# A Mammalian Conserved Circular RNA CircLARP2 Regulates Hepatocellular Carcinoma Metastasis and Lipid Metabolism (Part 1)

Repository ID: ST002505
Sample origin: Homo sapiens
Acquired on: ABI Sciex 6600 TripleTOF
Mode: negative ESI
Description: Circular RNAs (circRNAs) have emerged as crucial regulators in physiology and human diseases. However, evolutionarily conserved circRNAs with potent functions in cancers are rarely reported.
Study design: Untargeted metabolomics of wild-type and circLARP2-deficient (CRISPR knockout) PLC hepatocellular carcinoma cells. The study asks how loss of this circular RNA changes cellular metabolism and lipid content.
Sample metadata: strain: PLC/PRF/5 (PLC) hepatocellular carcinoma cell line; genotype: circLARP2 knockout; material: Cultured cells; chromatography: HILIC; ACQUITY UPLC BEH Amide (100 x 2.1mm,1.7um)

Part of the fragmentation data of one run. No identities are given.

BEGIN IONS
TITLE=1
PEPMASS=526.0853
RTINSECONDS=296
116.0706 17
141.0178 27
198.0751 100
202.0480 7
280.0776 9
END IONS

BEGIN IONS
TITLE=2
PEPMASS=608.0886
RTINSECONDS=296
116.0736 5
141.0178 96
198.0731 100
223.0222 27
280.0776 27
305.0211 24
362.0780 20
END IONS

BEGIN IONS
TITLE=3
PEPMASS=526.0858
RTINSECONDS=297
116.0752 23
141.0178 33
198.0791 100
280.0823 7
END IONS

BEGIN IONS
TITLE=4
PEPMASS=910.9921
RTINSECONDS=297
141.0161 8
223.0201 12
305.0187 45
387.0278 100
402.9984 10
469.0257 85
484.9956 14
551.0343 56
567.0073 21
633.0256 25
648.9951 10
715.0314 4
END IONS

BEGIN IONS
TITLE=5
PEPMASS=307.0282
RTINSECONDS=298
59.0136 100
60.0206 12
61.0186 31
141.0161 17
143.0204 20
163.0446 5
180.0671 8
END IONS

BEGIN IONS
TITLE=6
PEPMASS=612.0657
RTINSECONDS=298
59.0114 6
141.0177 100
202.0479 6
284.0491 39
366.0511 29
448.0489 5
END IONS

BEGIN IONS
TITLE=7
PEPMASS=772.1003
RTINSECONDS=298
141.0161 37
198.0750 54
223.0220 28
280.0751 50
305.0210 92
362.0778 99
387.0276 63
444.0781 100
450.0617 7
469.0193 22
526.0963 24
551.0273 14
608.0970 5
633.0322 5
END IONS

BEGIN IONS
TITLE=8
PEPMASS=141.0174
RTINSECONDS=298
59.0179 100
END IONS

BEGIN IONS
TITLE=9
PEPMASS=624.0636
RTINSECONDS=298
116.0690 6
141.0194 33
198.0710 100
223.0220 9
280.0681 27
305.0185 16
362.0778 37
END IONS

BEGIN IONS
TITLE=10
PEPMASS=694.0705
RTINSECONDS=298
141.0144 5
198.0710 9
284.0491 44
366.0511 100
448.0489 56
530.0551 10
END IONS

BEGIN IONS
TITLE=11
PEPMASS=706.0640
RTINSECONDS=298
141.0177 38
198.0730 100
223.0158 20
280.0775 48
284.0491 14
305.0136 32
362.0751 81
366.0511 33
387.0248 9
444.0781 64
448.0489 17
530.0518 5
END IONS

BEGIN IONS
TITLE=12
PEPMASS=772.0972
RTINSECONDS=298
141.0144 20
198.0710 47
223.0220 27
280.0728 40
305.0210 38
362.0778 100
387.0220 40
444.0752 83
469.0193 10
526.0931 27
608.0832 10
END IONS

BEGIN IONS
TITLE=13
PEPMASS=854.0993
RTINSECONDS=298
141.0127 12
198.0730 18
223.0200 12
280.0822 20
305.0234 52
362.0778 59
387.0220 45
444.0722 100
469.0193 20
526.0834 62
551.0306 17
608.0762 21
633.0287 13
690.0858 8
END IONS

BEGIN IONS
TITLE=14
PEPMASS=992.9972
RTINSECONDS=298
141.0144 8
223.0179 6
305.0185 37
387.0220 59
469.0223 100
470.0332 4
485.0170 5
551.0273 76
567.0035 11
633.0287 76
649.0161 16
715.0273 29
731.0015 13
797.0399 11
813.0147 4
END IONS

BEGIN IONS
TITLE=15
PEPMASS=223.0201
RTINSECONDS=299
59.0190 100
END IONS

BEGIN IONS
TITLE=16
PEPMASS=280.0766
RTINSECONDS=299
59.0147 58
116.0722 100
END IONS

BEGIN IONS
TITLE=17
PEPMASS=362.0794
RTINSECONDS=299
59.0147 6
116.0722 100
141.0145 5
198.0732 16
END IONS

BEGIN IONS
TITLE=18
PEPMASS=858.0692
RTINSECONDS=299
141.0195 5
223.0223 5
246.9781 7
284.0446 10
305.0188 12
328.9764 26
364.9769 5
366.0541 49
387.0252 7
410.9953 24
448.0612 82
449.0522 7
492.9999 5
530.0523 100
531.0524 7
612.0541 58
613.0383 5
656.9844 5
694.0602 33
738.9944 5
776.0761 5
END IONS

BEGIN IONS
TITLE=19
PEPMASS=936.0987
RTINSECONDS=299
59.0136 4
141.0195 8
198.0673 4
223.0160 8
280.0707 8
305.0262 37
306.0258 6
362.0781 26
387.0252 75
388.0293 6
410.9782 24
444.0815 100
444.9851 6
469.0228 52
492.9875 13
493.0062 6
526.0839 86
527.0803 6
551.0312 47
566.9840 6
574.9784 22
608.0977 99
608.9919 10
609.0856 6
633.0399 30
634.0338 6
649.0060 6
656.9916 35
690.0939 53
690.9579 6
694.0714 6
715.0242 14
738.9905 12
772.0729 24
794.9594 6
797.0366 8
END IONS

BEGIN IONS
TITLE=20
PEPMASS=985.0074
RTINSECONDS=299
387.0252 7
410.9782 12
444.0697 5
492.9968 10
574.9919 24
608.0942 4
656.9844 69
738.9867 100
739.9916 6
820.9959 74
902.9947 19
END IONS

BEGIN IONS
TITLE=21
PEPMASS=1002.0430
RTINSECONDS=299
141.0179 33
223.0181 15
305.0188 64
387.0280 78
410.9725 6
469.0228 82
551.0246 85
552.0245 8
574.9987 12
575.9897 6
633.0294 100
634.0231 8
656.9700 16
657.9932 11
715.0280 67
716.0503 12
738.9905 42
740.0146 15
755.9471 6
755.9626 9
755.9897 6
778.1012 8
797.0248 50
798.0247 8
798.0485 6
820.9999 16
821.9987 6
879.0332 54
880.0250 6
880.0625 8
903.0158 6
961.0362 26
962.0340 6
962.0601 6
END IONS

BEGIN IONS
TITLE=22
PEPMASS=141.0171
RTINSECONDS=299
59.0180 100
END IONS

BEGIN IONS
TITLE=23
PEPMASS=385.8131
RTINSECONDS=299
59.0158 96
141.0162 100
END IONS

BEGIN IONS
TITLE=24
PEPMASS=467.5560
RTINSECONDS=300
116.0707 42
124.0072 8
141.0162 25
198.0732 100
206.0039 5
END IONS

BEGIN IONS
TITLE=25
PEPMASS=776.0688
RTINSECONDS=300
223.0160 4
284.0518 22
328.9815 18
366.0541 57
410.9839 38
448.0493 100
492.9968 7
530.0523 52
612.0611 18
END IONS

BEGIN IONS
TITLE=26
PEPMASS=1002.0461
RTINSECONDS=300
141.0179 18
223.0139 9
305.0164 50
306.0209 6
328.9866 15
387.0252 77
388.0237 12
410.9810 68
411.9872 6
469.0228 66
470.0123 6
470.0398 9
492.9875 43
492.9999 12
493.9863 6
551.0312 100
552.0278 9
574.9615 12
574.9818 36
633.0364 79
656.9808 16
657.9896 9
715.0355 91
716.0240 9
738.9905 9
739.0173 9
740.0070 17
778.0855 9
797.0208 52
822.0027 15
822.0350 9
837.9887 15
879.0248 34
961.0319 34
961.0623 17
962.0471 9
END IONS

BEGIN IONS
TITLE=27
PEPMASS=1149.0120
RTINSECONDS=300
305.0164 14
387.0114 9
469.0198 22
551.0213 14
574.9987 4
633.0364 53
634.0267 8
656.9880 12
715.0242 36
738.9829 22
797.0366 55
798.0247 4
820.9959 69
821.9786 5
879.0332 23
902.9989 87
903.9957 10
961.0405 17
984.9980 100
985.9949 10
1066.9954 30
END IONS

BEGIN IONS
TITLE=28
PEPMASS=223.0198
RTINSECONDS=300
59.0191 100
END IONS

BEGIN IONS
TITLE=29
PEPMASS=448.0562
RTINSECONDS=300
59.0137 100
141.0181 6
202.0464 60
284.0522 31
END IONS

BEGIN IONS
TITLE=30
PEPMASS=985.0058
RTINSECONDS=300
328.9795 4
410.9874 15
492.9914 10
574.9894 29
656.9999 64
738.9917 100
821.0013 53
902.9919 15
END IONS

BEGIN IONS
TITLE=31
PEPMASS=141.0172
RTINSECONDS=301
59.0170 100
END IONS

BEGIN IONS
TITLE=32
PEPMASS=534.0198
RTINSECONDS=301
59.0137 17
124.0059 10
141.0198 100
206.0083 9
END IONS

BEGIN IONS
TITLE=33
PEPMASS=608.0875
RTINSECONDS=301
141.0164 100
198.0755 25
223.0184 31
280.0758 9
305.0193 20
END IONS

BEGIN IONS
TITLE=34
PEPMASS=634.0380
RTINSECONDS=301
141.0164 100
142.0210 29
223.0205 35
224.0226 22
305.0217 42
306.0263 46
387.0230 8
388.0271 12
END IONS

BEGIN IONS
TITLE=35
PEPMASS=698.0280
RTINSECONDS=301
124.0059 6
141.0181 100
142.0210 38
206.0103 55
223.0226 39
224.0247 32
288.0137 22
305.0217 69
306.0214 52
370.0173 31
387.0203 6
388.0327 16
452.0115 14
END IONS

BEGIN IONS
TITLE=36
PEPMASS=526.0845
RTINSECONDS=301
59.0169 5
116.0737 27
141.0195 33
198.0772 100
280.0825 6
END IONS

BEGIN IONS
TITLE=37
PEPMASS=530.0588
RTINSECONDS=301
116.0692 4
141.0212 5
198.0752 32
202.0521 24
284.0494 100
366.0649 10
END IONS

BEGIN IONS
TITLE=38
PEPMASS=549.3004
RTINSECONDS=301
124.0119 10
198.0653 10
198.0811 20
202.0441 49
206.0100 39
220.9998 20
284.0471 100
284.0731 10
303.0147 10
366.0461 20
366.0622 10
END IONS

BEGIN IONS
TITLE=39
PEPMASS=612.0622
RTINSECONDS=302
202.0421 10
284.0518 100
366.0542 49
448.0523 12
END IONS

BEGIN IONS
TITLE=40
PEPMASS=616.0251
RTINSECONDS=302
124.0072 19
141.0162 10
206.0080 100
223.0202 8
284.0471 18
288.0133 30
366.0569 8
370.0167 15
END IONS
